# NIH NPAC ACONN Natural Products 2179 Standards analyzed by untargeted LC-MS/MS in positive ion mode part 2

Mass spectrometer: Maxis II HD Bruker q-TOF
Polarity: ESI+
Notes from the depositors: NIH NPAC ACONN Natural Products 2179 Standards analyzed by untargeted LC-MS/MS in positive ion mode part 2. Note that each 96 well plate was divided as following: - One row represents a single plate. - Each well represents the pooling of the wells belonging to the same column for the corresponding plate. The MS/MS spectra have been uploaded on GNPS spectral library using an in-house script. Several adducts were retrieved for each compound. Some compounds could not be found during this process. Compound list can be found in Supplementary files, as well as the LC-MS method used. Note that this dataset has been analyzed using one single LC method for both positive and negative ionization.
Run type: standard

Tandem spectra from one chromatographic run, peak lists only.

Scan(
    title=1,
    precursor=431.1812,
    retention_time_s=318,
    data=[(322.3373, 18), (329.8999, 18), (399.1196, 35), (401.1243, 62), (402.1396, 18), (415.1505, 416), (416.1619, 128), (417.1558, 42), (431.1816, 999)]
)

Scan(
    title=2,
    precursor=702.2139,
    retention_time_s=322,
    data=[(73.0465, 280), (91.0574, 395), (149.0448, 76), (167.0564, 198), (207.0334, 75), (223.0637, 338), (225.0440, 835), (226.0441, 126), (266.9979, 90), (281.0499, 119), (283.0323, 161), (285.0106, 705), (286.0122, 97), (287.0100, 74), (297.0826, 81), (299.0634, 999), (300.0641, 158), (303.0191, 81), (355.0717, 756), (356.0745, 236), (359.0303, 420), (360.0269, 123), (371.1032, 496), (372.1024, 118), (429.0896, 394), (430.0888, 105), (445.1202, 170), (446.1248, 67)]
)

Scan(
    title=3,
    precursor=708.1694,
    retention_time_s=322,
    data=[(91.0555, 12), (151.0426, 9), (168.0565, 14), (203.9860, 8), (225.0669, 8), (226.0663, 11), (227.0186, 13), (246.1605, 8), (266.7549, 10), (279.0539, 10), (301.0567, 26), (302.0705, 12), (356.1802, 12), (357.0710, 12), (357.6605, 10), (359.0662, 12), (371.1608, 13), (374.0856, 11), (413.1847, 11), (439.1423, 40), (440.1307, 18), (507.2885, 8), (519.3979, 11), (603.3159, 15), (627.4532, 9), (692.2920, 11), (706.0417, 10), (708.1733, 999)]
)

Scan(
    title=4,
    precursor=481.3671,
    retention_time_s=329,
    data=[(93.0688, 139), (329.2470, 480), (330.2554, 102), (347.2560, 999), (348.2613, 189), (481.3643, 226)]
)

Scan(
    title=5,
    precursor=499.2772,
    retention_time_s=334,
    data=[(90.9690, 50), (102.9497, 26), (106.0606, 29), (140.0685, 32), (149.0981, 17), (155.9677, 24), (158.0259, 27), (158.9611, 17), (165.9915, 20), (172.0479, 32), (174.0526, 29), (229.0566, 21), (229.1824, 17), (260.1665, 21), (276.1541, 26), (277.9791, 27), (287.8173, 17), (288.8967, 30), (297.0054, 21), (305.0816, 32), (319.1660, 40), (331.1698, 46), (334.3613, 23), (347.0457, 24), (367.1836, 20), (441.3156, 22), (457.3336, 22), (499.2769, 999)]
)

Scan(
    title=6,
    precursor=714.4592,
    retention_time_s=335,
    data=[(185.0971, 51), (282.3163, 223), (298.3118, 999), (299.3162, 190), (322.3152, 46), (714.4612, 446)]
)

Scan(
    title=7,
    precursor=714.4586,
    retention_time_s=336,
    data=[(282.3168, 187), (298.3119, 999), (299.3135, 144), (714.4612, 308)]
)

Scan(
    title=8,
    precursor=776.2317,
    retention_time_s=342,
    data=[(73.0466, 166), (91.0562, 331), (149.0453, 147), (167.0568, 293), (223.0629, 311), (225.0434, 713), (239.1009, 69), (267.0030, 169), (281.0532, 168), (283.0346, 156), (285.0098, 672), (286.0120, 144), (297.0842, 103), (299.0623, 999), (300.0612, 189), (303.0192, 94), (341.0227, 85), (355.0722, 873), (356.0721, 347), (357.0742, 87), (359.0292, 479), (360.0319, 152), (371.1032, 690), (372.1025, 189), (429.0893, 405), (430.0931, 89), (445.1253, 129), (503.1093, 66)]
)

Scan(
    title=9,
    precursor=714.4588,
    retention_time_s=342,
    data=[(81.0354, 80), (105.0668, 51), (107.0850, 36), (112.0770, 45), (121.0266, 44), (123.1197, 36), (131.0872, 48), (143.0882, 51), (175.0848, 38), (265.1364, 50), (282.3139, 820), (283.3174, 178), (294.3182, 52), (296.3305, 105), (298.3092, 446), (299.3107, 44), (322.3073, 176), (323.3209, 36), (333.0784, 39), (495.4142, 47), (502.7970, 35), (528.9825, 36), (557.4010, 39), (629.4888, 69), (654.4554, 41), (655.4420, 66), (674.2219, 38), (714.4625, 999)]
)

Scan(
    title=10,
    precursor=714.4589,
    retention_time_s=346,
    data=[(71.0870, 25), (81.0329, 41), (105.0692, 23), (129.0710, 26), (133.1106, 27), (141.0590, 30), (147.0809, 29), (157.0621, 28), (157.1004, 36), (159.0883, 54), (161.0954, 67), (172.0847, 23), (175.0754, 24), (185.0963, 57), (189.0924, 50), (213.0909, 53), (231.1009, 65), (241.0933, 44), (259.0948, 46), (280.2946, 63), (282.3150, 327), (283.3203, 57), (298.3100, 330), (357.1367, 75), (512.4102, 41), (556.4030, 43), (654.4420, 95), (714.4612, 999)]
)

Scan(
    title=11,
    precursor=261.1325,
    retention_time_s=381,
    data=[(79.0212, 24), (93.0700, 78), (105.0345, 48), (106.0364, 36), (107.0510, 26), (116.9798, 81), (118.9807, 29), (124.9354, 41), (126.9270, 29), (133.0648, 29), (138.9660, 22), (139.9525, 22), (146.0694, 25), (147.0770, 54), (152.9501, 29), (154.9445, 40), (154.9692, 56), (155.9506, 47), (156.9684, 32), (163.1173, 48), (170.9883, 47), (173.1029, 22), (184.9427, 37), (194.0113, 123), (215.9007, 22), (228.8925, 64), (251.9098, 27), (261.1307, 999)]
)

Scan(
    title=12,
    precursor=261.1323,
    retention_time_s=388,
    data=[(92.9476, 72), (105.0715, 32), (109.0499, 36), (120.9279, 36), (121.9308, 35), (123.0455, 52), (123.1159, 36), (127.0574, 43), (128.9683, 46), (132.0805, 55), (152.9872, 41), (154.9434, 53), (162.0908, 34), (163.0766, 37), (164.1119, 47), (170.9938, 216), (171.9573, 40), (180.9891, 44), (186.0534, 34), (190.9893, 60), (192.8776, 37), (194.0090, 97), (199.0665, 45), (216.0723, 34), (233.8983, 33), (238.8746, 44), (256.8985, 101), (261.1303, 999)]
)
